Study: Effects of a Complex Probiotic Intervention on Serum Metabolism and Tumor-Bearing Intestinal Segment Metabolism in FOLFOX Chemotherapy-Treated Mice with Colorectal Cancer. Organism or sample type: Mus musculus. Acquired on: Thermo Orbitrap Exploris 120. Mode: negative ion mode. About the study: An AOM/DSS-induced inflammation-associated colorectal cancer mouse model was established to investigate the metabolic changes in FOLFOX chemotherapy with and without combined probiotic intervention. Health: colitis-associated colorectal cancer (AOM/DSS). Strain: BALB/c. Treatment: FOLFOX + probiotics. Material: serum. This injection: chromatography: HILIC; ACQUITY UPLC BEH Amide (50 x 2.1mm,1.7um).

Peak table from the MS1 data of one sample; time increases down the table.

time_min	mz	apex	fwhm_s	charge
1.42	1159.517	1.4e5	15	-
1.42	1090.766	1.0e5	4	-
1.42	1183.523	9.1e4	5	2
1.44	837.505	4.4e5	28	-
1.44	181.036	4.3e5	5	-
1.44	1051.014	3.8e5	25	-
1.44	1050.515	1.9e5	22	-
1.44	676.332	1.6e5	25	-
1.44	764.670	1.3e5	10	-
1.44	108.919	1.2e5	13	-
1.44	837.752	1.2e5	7	-
1.44	604.329	1.1e5	8	-
1.44	1156.521	1.0e5	7	-
1.44	248.979	9.4e4	9	-
1.44	1187.017	9.4e4	5	-
1.44	929.670	8.2e4	5	-
1.45	944.009	9.3e5	30	-
1.45	251.078	4.3e5	6	-
1.45	783.003	4.2e5	30	-
1.45	929.262	1.6e5	22	-
1.45	1076.017	1.6e5	9	-
1.45	313.237	1.0e5	5	-
1.46	1053.010	3.5e5	30	-
1.46	943.759	2.8e5	26	2
1.46	623.328	1.1e5	13	-
1.47	809.534	7.1e5	12	1
1.47	496.295	4.6e5	9	1
1.47	1032.347	2.6e5	30	-
1.47	946.255	2.6e5	29	1
1.47	1106.014	2.5e5	10	-
1.47	918.008	2.5e5	17	-
1.47	729.001	1.6e5	17	-
1.47	976.681	1.5e5	25	-
1.47	518.279	1.4e5	6	-
1.47	839.255	1.3e5	18	-
1.47	782.005	1.2e5	8	-
1.47	363.207	1.1e5	13	-
1.47	643.659	9.7e4	5	-
1.47	182.003	8.5e4	7	-
1.48	460.318	2.9e5	9	-
1.48	904.756	2.8e5	18	1
1.48	945.341	2.4e5	29	-
1.48	1145.766	1.7e5	27	-
1.48	1011.012	1.5e5	5	-
1.48	1185.019	1.5e5	23	1
1.48	1091.268	1.3e5	7	-
1.48	900.557	1.2e5	9	-
1.48	790.568	1.0e5	6	-
1.49	837.566	1.3e6	11	1
1.49	945.007	8.5e5	28	-
1.49	1052.012	8.3e5	30	-
1.49	1048.684	2.6e5	29	-
1.49	730.999	2.4e5	29	-
1.49	932.006	1.6e5	11	-
1.49	731.331	1.2e5	9	-
1.50	947.004	5.4e5	29	-
1.50	1014.014	4.2e5	29	-
1.50	1105.015	3.5e5	15	-
1.50	865.596	2.4e5	10	-
1.50	916.510	2.3e5	27	-
1.50	866.599	2.2e5	13	-
1.50	933.753	1.5e5	18	-
1.50	1078.265	1.5e5	7	-
1.50	732.496	1.4e5	12	-
1.50	604.995	1.3e5	19	-
1.50	913.514	1.1e5	7	-
1.51	196.047	1.6e6	5	-
1.51	1050.681	5.5e5	30	1
1.51	980.676	5.4e5	30	-
1.51	839.001	5.0e5	30	-
1.51	945.257	3.4e5	29	-
1.51	872.007	3.4e5	30	-
1.51	931.258	3.3e5	13	1
1.51	1018.673	3.0e5	25	-
1.51	943.261	2.8e5	25	-
1.51	1011.262	2.4e5	23	-
1.51	1009.762	2.3e5	17	1
1.51	803.333	2.2e5	29	-
1.51	1105.515	1.8e5	25	-
1.51	1065.763	1.6e5	23	1
1.51	494.279	1.6e5	9	-
1.51	1157.520	1.5e5	29	2
1.51	906.254	1.3e5	15	-
1.51	786.499	1.0e5	7	-
1.51	897.538	1.0e5	5	-
1.52	158.033	1.6e6	5	-
1.52	140.010	1.2e6	5	-
1.52	980.010	6.2e5	30	-
1.52	1016.677	5.3e5	29	-
1.52	1017.342	4.3e5	30	-
1.52	1033.013	4.1e5	27	-
1.52	873.338	3.8e5	30	-
1.52	999.638	3.2e5	5	1
1.52	1079.512	2.4e5	25	-
1.52	220.031	2.4e5	5	-
1.52	944.675	2.3e5	29	-
1.52	1012.014	2.2e5	29	-
1.52	946.754	2.1e5	13	-
1.52	835.009	2.0e5	29	-
1.52	1170.271	2.0e5	24	-
1.52	1005.684	1.9e5	5	-
1.52	519.244	1.8e5	3	-
1.52	841.333	1.8e5	29	-
1.52	836.338	1.7e5	7	-
1.52	1146.766	1.6e5	3	-
1.52	729.332	1.5e5	8	-
1.52	194.010	1.5e5	3	-
1.52	997.623	1.4e5	3	-
1.52	930.509	1.4e5	7	2
1.52	1081.012	1.3e5	19	-
1.52	877.254	9.2e4	11	-
1.54	1051.347	6.1e5	30	-
1.54	869.621	4.3e5	11	-
1.54	942.511	4.3e5	27	-
1.54	978.679	4.2e5	30	-
1.54	943.344	2.1e5	30	-
1.54	1144.268	2.1e5	11	-
1.54	890.507	2.0e5	25	1
1.54	93.287	1.7e5	11	-
1.54	767.997	1.6e5	17	-
1.54	932.505	1.3e5	11	-
1.54	1174.264	1.3e5	12	-
1.54	1049.515	1.2e5	16	-
1.54	458.303	1.1e5	6	-
1.54	1090.769	1.1e5	5	-
1.54	1187.016	1.1e5	7	-
1.55	300.038	7.4e5	21	-
1.55	927.006	3.1e5	13	-
1.55	899.553	2.2e5	12	-
1.55	925.676	2.1e5	29	-
1.55	929.006	1.9e5	29	-
1.55	871.628	1.6e5	11	-
1.55	836.752	1.3e5	15	-
1.55	1003.673	1.2e5	3	-
1.56	837.005	6.0e5	30	-
1.56	982.007	4.5e5	29	-
1.56	93.511	3.6e5	12	-
1.56	931.757	2.8e5	28	-
1.56	905.255	2.4e5	15	-
1.56	871.342	2.4e5	30	-
1.56	1031.016	2.1e5	29	-
1.56	901.552	1.9e5	11	-
1.56	93.623	1.8e5	11	-
1.56	865.641	1.7e5	9	-
1.56	1159.018	1.6e5	27	1
1.56	814.570	1.5e5	11	-
1.56	1184.520	1.4e5	22	-
1.56	821.001	1.4e5	5	-
1.56	781.007	1.3e5	11	-
1.56	879.254	1.1e5	7	-
1.56	781.671	1.1e5	9	-
1.56	93.399	9.0e4	5	-
1.57	874.666	4.6e5	17	1
1.57	693.999	4.2e5	30	-
1.57	982.673	3.2e5	29	-
1.57	1051.513	2.2e5	25	-
1.57	1107.012	2.0e5	30	-
1.57	729.001	1.6e5	10	-
1.57	1053.676	1.6e5	25	-
1.57	640.330	1.6e5	30	-
1.57	677.664	1.4e5	8	-
1.57	1013.758	1.4e5	17	-
1.57	164.057	1.3e5	3	-
1.58	94.183	3.2e5	6	-
1.58	730.000	3.1e5	29	-
1.58	945.756	2.8e5	27	-
1.58	1104.517	2.1e5	25	-
1.58	1173.267	1.9e5	23	-
1.58	786.331	1.8e5	30	-
1.58	1063.763	1.7e5	23	-
1.58	837.257	1.4e5	13	-
1.58	108.919	1.0e5	7	-
1.59	305.053	4.9e5	6	-
1.59	1015.346	4.5e5	30	-
1.59	1079.013	3.2e5	28	1
1.59	840.997	2.8e5	7	-
1.59	470.279	2.6e5	7	-
1.59	731.997	2.5e5	30	-
1.59	1036.342	2.1e5	28	-
1.59	1076.517	1.9e5	27	-
1.59	907.600	1.6e5	7	-
1.59	1037.009	1.5e5	28	-
1.59	1079.761	1.4e5	6	-
1.59	551.992	1.4e5	5	-
1.59	131.071	1.4e5	13	-
1.59	820.335	1.3e5	9	-
1.59	764.669	1.3e5	9	-
1.59	906.602	1.2e5	5	-
1.59	355.983	1.0e5	8	-
1.59	551.326	1.0e5	7	-
1.60	945.506	7.9e5	27	1
1.60	943.510	6.8e5	28	-
1.60	1053.344	4.3e5	30	-
1.60	1077.515	2.9e5	29	2
1.60	93.959	2.8e5	8	-
1.60	797.646	2.5e5	7	1
1.60	1010.263	2.2e5	28	-
1.60	871.686	2.1e5	7	-
1.60	795.638	2.1e5	8	-
1.60	1103.019	2.0e5	29	2
